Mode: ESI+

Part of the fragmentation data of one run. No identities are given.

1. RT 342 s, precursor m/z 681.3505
121.075 28
136.093 5
187.085 11
232.110 42
233.090 8
250.117 100
250.136 24
250.141 17
251.115 6
276.035 6
389.076 6
412.184 6
430.179 9
432.197 38
469.138 5
500.232 9
602.655 5
679.181 5

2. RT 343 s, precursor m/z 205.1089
84.961 15
89.038 16
91.053 15
104.049 15
106.061 33
115.056 31
117.071 15
121.075 15
131.058 16
145.079 19
159.095 17
165.038 16
176.084 16
176.983 15
187.088 100
187.101 61
189.091 16
203.113 16

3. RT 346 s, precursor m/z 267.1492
84.044 15
91.055 9
93.068 6
103.054 12
121.065 100
122.069 6
130.052 16
138.092 10
175.084 8
221.129 16
250.109 30
251.109 5

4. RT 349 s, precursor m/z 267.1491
84.044 17
91.054 12
93.070 8
103.055 10
121.065 100
122.069 16
130.050 23
138.092 22
221.130 14
250.107 37
251.108 7

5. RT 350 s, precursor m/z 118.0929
87.005 80
92.051 90
93.037 23
96.030 100
111.983 38
112.047 95
113.978 82
114.039 59

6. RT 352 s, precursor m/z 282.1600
106.067 32
109.065 23
120.045 15
121.075 100
122.079 16
129.062 10
135.945 13
136.060 9
136.077 64
137.081 14
144.069 10
153.106 9
187.086 12
232.105 36
232.143 12
233.092 11
250.122 17
280.094 10

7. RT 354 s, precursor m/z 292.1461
84.043 18
91.055 95
93.058 26
118.066 87
119.051 17
130.050 20
131.081 17
146.059 100
146.076 29
147.067 72
163.089 81
175.108 12
215.073 14
228.109 17
229.098 35
246.099 17
274.125 14
275.103 15

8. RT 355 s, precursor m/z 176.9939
80.051 23
90.047 21
91.054 44
103.054 44
104.046 33
105.024 24
106.065 32
113.968 30
128.064 25
130.066 25
133.065 20
136.953 20
143.065 55
148.105 25
154.954 22
157.075 100
164.120 25
175.127 26

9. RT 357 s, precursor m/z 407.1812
108.962 24
109.053 26
132.048 25
132.080 34
133.074 25
137.068 25
143.120 24
162.091 26
187.086 28
224.065 25
250.116 35
261.082 100
279.098 26
293.939 28
343.167 36
397.763 28
405.096 38
405.155 25

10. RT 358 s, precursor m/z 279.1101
72.936 11
118.938 18
121.029 14
136.955 22
149.023 59
149.036 22
149.041 21
153.957 50
158.974 23
176.984 100
176.998 17
177.984 11
178.998 13
201.051 25
202.998 16
205.016 29
219.062 24
220.091 14

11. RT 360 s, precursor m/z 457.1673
140.017 97
140.026 33
160.040 12
166.034 53
182.031 40
183.118 12
208.044 68
239.162 12
246.084 13
279.067 12
311.068 44
316.761 12
328.100 100
329.118 21
344.010 13
382.107 76
414.183 25
440.097 18

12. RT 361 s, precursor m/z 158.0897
94.961 16
96.939 20
98.989 13
100.989 22
112.076 100
118.077 25
118.941 43
126.962 27
127.075 7
130.063 19
132.991 21
147.062 22
154.968 21

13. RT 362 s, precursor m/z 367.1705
118.063 34
130.063 17
143.071 29
144.079 17
145.085 14
146.062 51
156.081 63
159.093 23
188.071 52
218.075 14
229.096 100
229.123 15
276.125 17
303.129 15
331.127 31
332.112 55
349.144 57
350.142 25

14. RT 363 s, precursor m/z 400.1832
84.044 27
120.043 38
121.074 33
135.055 100
171.062 21
184.073 33
191.079 24
246.085 33
254.095 51
255.080 30
264.092 44
264.101 46
264.104 28
264.131 43
265.098 63
320.080 22
339.050 22
383.146 54

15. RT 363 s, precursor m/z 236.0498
90.049 28
106.068 36
122.064 29
125.004 100
133.063 31
134.063 28
152.996 77
155.974 28
170.077 29
175.011 29
175.023 29
176.993 30
177.057 48
189.101 41
190.198 29
208.036 30
217.098 76
219.077 37

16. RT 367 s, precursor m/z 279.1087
91.054 21
135.948 13
136.951 14
149.023 47
150.025 11
158.971 29
171.032 12
176.982 100
177.100 26
179.003 34
193.101 20
194.992 12
196.005 23
202.996 16
219.060 37
236.035 15
240.136 26
277.121 13

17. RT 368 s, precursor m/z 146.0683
89.039 41
90.045 12
91.053 58
115.054 8
116.058 5
117.056 21
117.066 22
118.065 100
119.067 5
128.053 9
143.072 14
143.081 6
144.080 69

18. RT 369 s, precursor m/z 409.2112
118.064 7
144.080 11
146.060 45
147.063 5
159.092 8
188.071 100
188.098 5
189.075 14
205.098 56
206.100 5

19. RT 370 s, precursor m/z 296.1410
84.044 66
95.049 15
120.044 40
122.060 89
130.050 36
135.055 66
136.062 79
150.055 99
151.063 85
152.060 12
167.081 100
168.086 11
201.065 47
233.092 68
247.074 13
264.098 18
278.116 15
279.097 13

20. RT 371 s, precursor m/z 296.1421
84.045 35
95.048 9
120.045 22
122.060 40
130.050 22
135.056 39
136.061 100
150.055 59
151.062 38
167.082 60
168.084 8
201.067 20
233.092 38
234.096 9
247.073 7
264.099 14
278.120 7
279.100 7

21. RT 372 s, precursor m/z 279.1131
135.093 14
136.953 13
149.023 100
153.956 17
158.974 16
161.059 14
173.054 11
175.090 15
176.983 52
177.106 30
179.003 18
189.064 12
197.009 12
201.050 13
203.000 11
219.054 17
219.077 14
232.107 38

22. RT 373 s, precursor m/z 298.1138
84.045 6
119.035 7
122.059 12
135.056 10
136.062 100
145.035 5
150.056 14
151.061 9
167.081 14
201.064 5
233.090 7

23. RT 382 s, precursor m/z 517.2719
106.064 5
121.076 44
186.101 4
187.092 5
232.107 32
233.095 6
250.119 100
250.153 10
251.123 14
268.130 16

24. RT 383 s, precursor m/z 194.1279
89.040 9
105.069 25
105.093 11
106.071 8
107.051 30
118.986 10
122.032 10
125.006 8
133.065 42
134.069 16
135.044 100
135.065 9
136.047 18
153.057 9
158.978 9
163.005 8
165.071 8
165.977 9

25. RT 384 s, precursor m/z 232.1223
86.100 15
96.048 15
110.029 16
121.077 13
142.085 17
142.109 12
146.013 15
149.955 12
152.069 100
152.081 15
156.081 14
158.996 12
169.102 15
170.089 15
170.100 25
188.094 12
188.111 26
189.993 12

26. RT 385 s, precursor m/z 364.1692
131.048 41
142.008 26
144.048 32
144.052 22
144.080 42
158.059 62
172.077 100
200.070 41
201.090 23
203.079 24
217.104 38
218.082 62
234.064 26
235.108 27
320.136 25
320.152 32
329.111 22
346.137 23

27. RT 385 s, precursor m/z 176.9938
103.053 52
108.081 52
113.962 52
121.966 21
132.995 19
133.069 52
137.039 100
138.117 52
152.064 48
153.066 46
165.888 25

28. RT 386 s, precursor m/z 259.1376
84.044 25
94.068 24
106.065 100
106.078 14
121.076 78
122.060 19
130.046 24
135.943 9
155.076 10
158.977 16
159.971 19
175.086 16
176.983 31
185.984 9
187.087 35
232.108 40
233.092 18
250.117 14

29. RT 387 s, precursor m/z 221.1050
91.053 10
120.043 10
122.039 10
131.054 18
134.060 27
135.946 14
138.050 10
153.958 10
154.966 15
161.069 17
162.075 12
163.038 20
163.074 12
173.109 10
178.125 20
202.095 21
203.083 100
204.087 14

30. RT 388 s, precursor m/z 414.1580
135.029 5
136.062 65
137.067 5
162.041 44
163.043 6
250.054 6
267.076 8
268.104 4
281.098 100
282.102 13
